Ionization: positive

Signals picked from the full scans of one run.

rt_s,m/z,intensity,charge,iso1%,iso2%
271,609.140,2.7e2,-,-,-
272,683.137,2.9e3,1,33,10
272,715.128,1.9e2,-,-,-
272,682.130,1.2e2,-,-,-
273,433.105,1.4e3,1,24,-
275,757.191,5.1e3,1,37,12
275,779.168,1.0e2,1,38,-
276,579.164,5.3e2,1,30,-
276,790.193,1.6e2,1,34,19
276,787.201,3.1e3,1,40,18
277,581.145,3.1e2,-,-,-
278,347.164,4.0e2,1,16,4
279,639.149,1.2e3,1,30,8
279,339.067,3.1e2,1,18,-
279,669.158,5.0e3,1,30,10
279,1337.318,1.8e2,1,60,-
280,593.143,2.7e2,1,29,-
280,701.151,1.2e2,1,27,-
281,609.176,1.2e2,-,-,-
283,463.115,1.6e3,1,26,7
284,449.095,2.4e3,-,-,-
284,450.104,7.9e2,1,22,5
284,287.053,1.3e2,-,-,-
284,897.193,1.1e2,-,-,-
285,448.094,1.3e2,-,-,-
285,339.074,1.5e2,-,-,-
286,479.112,7.7e2,1,25,-
287,321.057,1.8e2,1,16,-
291,823.196,2.1e2,-,-,-
291,802.217,7.8e3,1,32,8
291,1602.430,1.1e2,-,-,-
292,741.195,4.5e3,1,40,11
292,744.197,1.4e2,-,-,-
292,772.205,7.2e3,1,40,9
292,1571.427,1.3e2,1,72,-
293,1541.406,2.1e2,1,86,39
293,793.194,2.3e2,1,44,-
293,825.129,1.5e2,-,-,-
293,824.123,1.3e2,-,-,-
294,793.186,2.4e2,1,43,-
295,655.180,4.1e2,1,37,-
295,347.073,1.4e2,-,-,-
298,579.161,4.7e2,1,34,22
298,579.166,4.2e2,1,39,-
300,700.177,1.6e2,-,-,-
302,639.183,2.5e3,1,33,9
304,609.173,8.7e2,1,32,-
306,577.148,1.2e3,1,30,8
307,625.170,5.3e2,1,32,-
307,447.179,4.0e2,1,21,-
307,741.191,7.1e2,1,38,12
307,317.027,1.2e2,-,-,-
308,595.160,2.8e2,-,-,-
308,552.250,1.8e2,1,27,12
309,801.214,4.3e2,1,45,15
309,787.201,2.0e2,-,-,-
309,393.192,1.0e2,-,-,-
309,771.205,9.0e2,1,40,14
311,639.184,1.6e2,1,30,-
313,433.107,6.1e2,1,23,-
315,353.082,4.2e2,1,21,-
316,859.183,1.5e3,1,33,16
317,829.173,1.4e2,1,43,-
318,1038.163,1.4e2,1,91,39
318,493.105,4.9e3,-,-,-
318,985.249,3.0e3,1,47,18
318,494.120,2.6e3,-,-,-
318,495.136,8.5e2,1,17,6
318,331.078,1.6e2,1,16,-
318,492.121,1.6e2,-,-,-
319,955.243,3.5e2,1,53,19
320,463.112,2.0e3,1,29,8
320,214.176,4.3e2,1,22,-
321,845.205,4.2e2,1,42,-
321,815.197,1.2e2,1,37,-
328,659.191,2.4e2,1,36,-
331,831.219,3.6e2,1,39,-
331,494.134,1.5e2,1,23,-
332,771.205,1.5e2,1,40,-
332,494.129,1.2e2,-,-,-
332,714.198,1.1e2,-,-,-
332,689.199,1.3e3,1,37,10
332,719.211,3.6e2,1,39,-
332,515.148,1.2e2,-,-,-
334,801.216,2.3e2,1,53,-
338,659.189,3.7e2,1,38,11
339,719.212,1.8e2,1,39,-
340,801.217,4.2e2,1,43,-
341,567.162,1.3e2,1,29,-
343,689.199,1.4e3,1,41,9
345,771.206,2.3e2,1,43,-
347,213.147,1.3e2,-,-,-
356,1704.626,1.1e2,3,214,-
363,699.184,1.5e2,1,42,-
365,659.192,1.4e2,-,-,-
368,689.203,1.8e2,1,33,-
374,342.309,1.6e2,-,-,-
374,823.336,1.2e2,-,-,-
377,287.052,1.8e2,-,-,-
377,689.203,1.3e2,-,-,-
379,399.195,2.6e2,1,20,-
379,430.124,1.9e2,-,-,-
383,447.216,1.8e2,-,-,-
393,158.960,1.2e2,-,-,-
420,599.301,1.1e2,-,-,-
422,497.140,1.5e2,-,-,-
425,331.074,9.7e2,1,23,-
427,527.147,5.5e2,1,33,8
429,301.068,1.6e2,-,-,-
430,351.203,1.3e3,-,-,-
430,710.360,1.3e3,-,-,-
430,711.365,9.8e2,1,33,47
430,293.204,8.8e2,-,-,-
430,352.214,4.0e2,1,18,-
430,195.134,3.6e2,-,-,-
430,276.201,3.4e2,-,-,-
430,679.431,3.0e2,-,-,-
430,294.213,2.4e2,-,-,-
430,364.130,2.0e2,1,35,-
430,715.364,1.9e2,1,43,-
430,505.345,1.9e2,1,34,-
430,383.147,1.5e2,1,20,-
430,149.130,1.2e2,1,18,-
430,603.414,1.1e2,-,-,-
430,266.059,1.1e2,-,-,-
430,257.187,1.0e2,-,-,-
433,497.139,1.2e2,1,36,-
438,527.148,3.7e2,1,36,-
445,401.174,1.4e2,-,-,-
452,165.126,1.7e2,1,15,-
452,147.116,1.4e2,1,17,-
456,714.392,1.5e3,-,-,-
456,715.398,1.2e3,1,34,52
456,277.212,6.7e2,1,24,-
456,683.463,3.4e2,1,39,35
456,507.362,2.8e2,1,37,-
456,719.400,2.6e2,1,45,22
456,149.131,2.1e2,-,-,-
456,213.146,1.7e2,-,-,-
456,489.351,1.7e2,-,-,-
456,625.461,1.2e2,-,-,-
456,266.059,1.2e2,-,-,-
456,366.145,1.0e2,1,33,-
456,353.219,1.5e3,-,-,-
456,295.220,9.5e2,-,-,-
456,195.134,5.3e2,-,-,-
456,354.230,4.1e2,-,-,-
456,296.228,2.5e2,-,-,-
456,385.163,1.4e2,1,24,79
456,307.084,1.4e2,1,21,-
456,177.127,1.2e2,-,-,-
456,159.115,1.1e2,1,19,-
462,482.225,1.1e3,-,-,-
462,197.150,3.1e2,-,-,-
462,485.236,3.0e2,-,-,-
462,279.089,1.3e2,-,-,-
462,487.235,1.1e2,-,-,-
462,179.134,7.9e2,-,-,-
462,483.229,5.8e2,1,28,-
462,269.082,2.1e2,-,-,-
462,237.145,2.0e2,-,-,-
462,180.145,1.9e2,-,-,-
462,271.081,1.6e2,1,14,45
462,162.135,1.4e2,-,-,-
462,119.085,1.2e2,-,-,-
462,137.132,1.0e2,-,-,-
462,452.219,1.0e2,-,-,-
463,238.063,1.3e2,-,-,-
477,549.299,8.8e2,-,-,-
477,567.310,4.1e2,1,33,-
477,607.304,2.9e2,1,31,11
477,301.249,2.5e2,1,19,-
477,638.233,2.4e2,1,50,22
477,531.288,2.0e2,1,34,7
542,158.961,1.2e2,-,-,-
546,387.170,1.9e3,1,36,7
546,432.233,3.8e2,1,32,7
546,105.069,3.3e2,1,12,-
546,418.220,2.2e2,1,28,-
547,409.156,8.0e2,1,28,5
547,795.329,4.8e2,1,53,17
547,105.068,3.4e2,1,12,-
547,466.218,2.5e2,1,39,-
547,474.243,2.4e2,-,-,-
547,121.063,2.0e2,1,10,-
547,790.375,1.9e2,-,-,-
547,489.225,1.5e2,-,-,-
547,827.264,1.4e2,1,36,37
547,425.133,1.0e2,-,-,-
547,404.202,3.8e2,-,-,-
547,267.121,2.1e2,1,15,5
547,418.216,1.9e2,1,32,-
547,826.261,1.2e2,-,-,-
593,183.080,1.1e2,-,-,-
604,415.209,1.6e2,1,31,-
605,460.263,1.7e2,1,30,-
606,318.300,1.2e2,-,-,-
611,337.232,2.0e2,-,-,-
619,1042.507,1.1e2,2,104,-
620,699.349,1.9e3,1,38,12
620,353.260,1.4e3,-,-,-
620,659.357,8.1e2,1,37,-
620,497.305,7.9e2,1,32,6
620,694.395,7.2e2,1,32,13
620,354.268,4.3e2,1,15,-
620,1375.714,4.1e2,1,80,33
620,730.281,3.8e2,1,58,24
620,705.324,3.5e2,2,66,-
620,261.219,3.2e2,1,22,-
620,335.256,3.1e2,1,24,-
620,677.369,2.2e2,1,41,-
620,704.323,2.2e2,2,74,-
620,515.315,1.7e2,1,39,-
620,708.400,1.1e2,-,-,-
620,1370.758,1.1e2,1,59,-
620,243.210,1.1e2,-,-,-
620,367.141,2.0e2,2,39,-
620,366.142,1.2e2,2,48,-
624,381.258,1.6e2,-,-,-
627,476.270,9.3e2,1,27,6
627,335.254,1.1e2,-,-,-
629,518.313,3.0e3,1,36,-
629,540.303,1.6e2,-,-,-
630,521.274,1.5e2,-,-,-
630,492.268,1.3e2,1,28,-
635,730.280,4.6e2,1,53,20
636,699.349,2.2e3,1,37,11
636,353.260,1.5e3,1,32,7
636,694.396,7.4e2,1,39,15
636,261.220,3.2e2,1,25,-
636,705.323,3.2e2,2,69,-
636,1375.716,3.0e2,1,68,36
636,704.324,2.2e2,2,71,-
636,497.306,2.1e2,1,34,-
636,659.356,1.8e2,1,37,-
636,367.142,1.5e2,2,43,-
636,1353.737,1.2e2,1,60,24
636,677.370,1.1e2,1,43,-
636,1370.756,1.1e2,1,64,-
636,515.316,1.8e2,-,-,-
636,708.410,1.1e2,1,51,-
637,335.256,3.6e2,1,28,4
638,595.281,1.6e2,1,32,-
641,476.270,1.3e3,1,28,5
644,518.314,2.5e3,1,34,8
644,540.304,1.3e2,1,33,-
644,492.266,1.1e2,-,-,-
650,520.263,1.6e2,1,32,-
659,278.218,2.7e2,1,16,-
660,577.269,1.4e2,-,-,-
666,701.365,1.1e2,-,-,-
668,1009.494,2.4e2,-,-,-
669,333.235,1.2e3,-,-,-
669,505.252,3.6e2,1,31,9
669,527.232,3.5e2,1,29,-
669,334.242,3.4e2,1,18,-
669,487.240,2.9e2,1,25,-
669,469.232,1.4e2,1,26,-
673,478.281,2.4e3,1,33,7
673,337.271,3.0e2,1,25,-
673,500.270,1.1e2,1,29,-
676,542.316,3.8e2,1,33,-
676,452.236,1.8e2,1,26,-
676,1061.643,1.3e2,1,73,-
676,548.289,1.1e2,2,64,-
676,520.316,4.9e3,-,-,-
676,521.331,2.6e3,-,-,-
677,522.341,5.8e2,1,22,-
677,1039.667,3.0e2,1,57,-
679,579.276,1.1e3,1,34,14
679,561.267,2.7e2,1,29,14
679,601.261,2.6e2,1,29,15
679,633.198,2.5e2,1,38,109
679,632.191,1.6e2,-,-,-
679,637.200,1.4e2,1,31,27
679,580.278,3.4e2,1,45,15
679,596.304,1.1e2,-,-,-
681,560.376,2.2e2,1,34,-
681,546.362,1.7e2,-,-,-
681,353.261,9.1e2,-,-,-
681,497.307,4.3e2,1,29,8
681,1051.611,4.2e2,1,60,27
681,261.220,2.4e2,1,21,-
681,560.370,2.1e2,-,-,-
681,532.343,1.9e2,1,34,-
681,335.256,1.8e2,1,26,-
681,543.273,1.1e2,2,66,-
682,537.297,9.1e2,1,35,9
682,354.269,3.0e2,-,-,-
682,546.354,1.6e2,1,38,-
683,522.275,9.5e2,1,28,7
683,337.272,1.4e2,-,-,-
683,701.366,1.2e2,1,42,-
684,482.319,1.1e2,-,-,-
689,460.277,1.7e2,1,25,-
689,478.279,3.2e3,1,36,-
689,487.240,5.8e2,1,31,-
689,982.533,4.3e2,1,53,-
689,469.230,3.5e2,1,32,-
689,333.239,3.4e2,1,31,-
689,955.571,1.8e2,-,-,-
689,505.250,1.2e2,-,-,-
690,984.546,2.7e2,1,49,-
690,529.252,1.4e2,1,25,-
690,489.255,1.2e2,1,28,-
690,1011.510,1.1e2,1,44,-
691,335.253,6.8e2,1,28,-
691,507.269,1.8e2,-,-,-
692,1026.591,1.1e2,1,62,-
692,520.317,5.0e3,-,-,-
692,521.332,2.6e3,1,23,5
692,542.314,3.7e2,1,30,-
692,1039.664,3.3e2,1,54,18
692,452.237,1.7e2,1,23,-
696,579.277,3.9e2,1,32,13
696,335.256,2.3e2,-,-,-
696,800.428,1.4e2,2,82,-
696,243.209,1.0e2,-,-,-
697,353.260,1.5e3,-,-,-
697,537.296,1.5e3,1,32,9
697,1051.611,9.2e2,1,56,23
697,354.268,4.6e2,1,15,-
697,261.219,3.8e2,1,20,-
697,532.344,3.7e2,1,32,-
697,560.376,2.9e2,1,38,9
697,543.272,2.7e2,2,56,-
697,546.360,2.3e2,1,35,-
697,515.318,1.3e2,-,-,-
697,568.227,1.3e2,-,-,-
697,497.309,2.1e2,1,40,-
697,568.234,1.1e2,-,-,-
702,337.270,4.4e2,1,25,-
702,597.299,2.7e2,1,30,-
702,579.287,1.7e2,1,35,-
702,619.278,1.6e2,1,30,-
707,522.277,3.9e2,1,27,7
707,279.230,3.0e2,-,-,-
709,454.288,1.2e2,-,-,-
712,496.337,3.4e2,1,23,-
715,507.268,1.1e2,1,30,-
715,335.255,4.0e2,1,29,-
715,433.232,1.7e2,-,-,-
724,401.284,1.0e2,1,24,5
724,335.265,1.3e2,-,-,-
728,454.286,1.3e3,1,26,6
730,277.178,1.3e2,1,19,-
731,518.315,1.7e2,-,-,-
731,496.328,3.1e3,1,33,-
732,579.289,1.9e2,1,40,-
735,522.348,1.2e3,1,31,7
748,480.304,1.9e2,-,-,-
752,522.348,1.1e3,1,30,8
765,588.362,1.1e2,1,34,-
776,509.280,1.7e2,1,22,-
777,531.262,1.7e2,1,38,-
777,337.269,6.0e2,1,26,-
778,509.286,1.7e2,-,-,-
781,895.496,9.2e2,1,48,15
781,531.399,6.5e2,1,38,9
781,711.462,5.4e2,1,44,13
781,873.514,4.6e2,1,52,16
781,890.542,2.5e2,1,55,22
781,465.212,2.4e2,2,57,-
781,659.360,2.0e2,1,40,-
781,901.471,1.3e2,2,93,-
781,335.257,1.2e2,-,-,-
781,549.412,3.3e2,1,43,10
781,693.450,1.5e2,1,46,-
787,895.495,6.1e2,1,47,18
787,531.399,5.8e2,1,37,10
787,711.460,3.7e2,1,41,-
787,549.410,3.0e2,1,45,-
787,465.212,2.5e2,2,47,-
787,873.515,2.5e2,-,-,-
787,693.451,1.1e2,1,54,-
787,890.535,1.9e2,1,53,23
787,466.212,1.4e2,2,44,-
787,595.294,1.2e2,-,-,-
789,353.267,1.9e2,1,30,-
793,417.235,1.8e2,1,29,-
793,337.269,5.3e2,1,25,-
793,435.246,1.2e2,-,-,-
794,457.227,1.8e2,-,-,-
802,353.265,2.1e2,1,27,-
811,506.250,1.9e2,1,25,-
811,894.484,1.4e2,-,-,-
811,541.180,1.2e2,-,-,-
812,1021.450,1.7e2,1,62,59
812,302.975,1.5e2,-,-,-
812,447.245,6.0e2,1,25,-
812,312.258,4.8e2,1,19,-
812,483.267,3.0e2,1,26,-
812,987.511,2.6e2,1,49,20
812,947.514,1.1e2,1,52,26
813,311.248,1.5e3,-,-,-
813,965.525,7.9e2,1,47,16
813,465.255,7.8e2,1,26,6
813,505.248,6.5e2,-,-,-
813,270.094,1.2e2,2,36,-
813,511.224,1.2e2,2,52,-
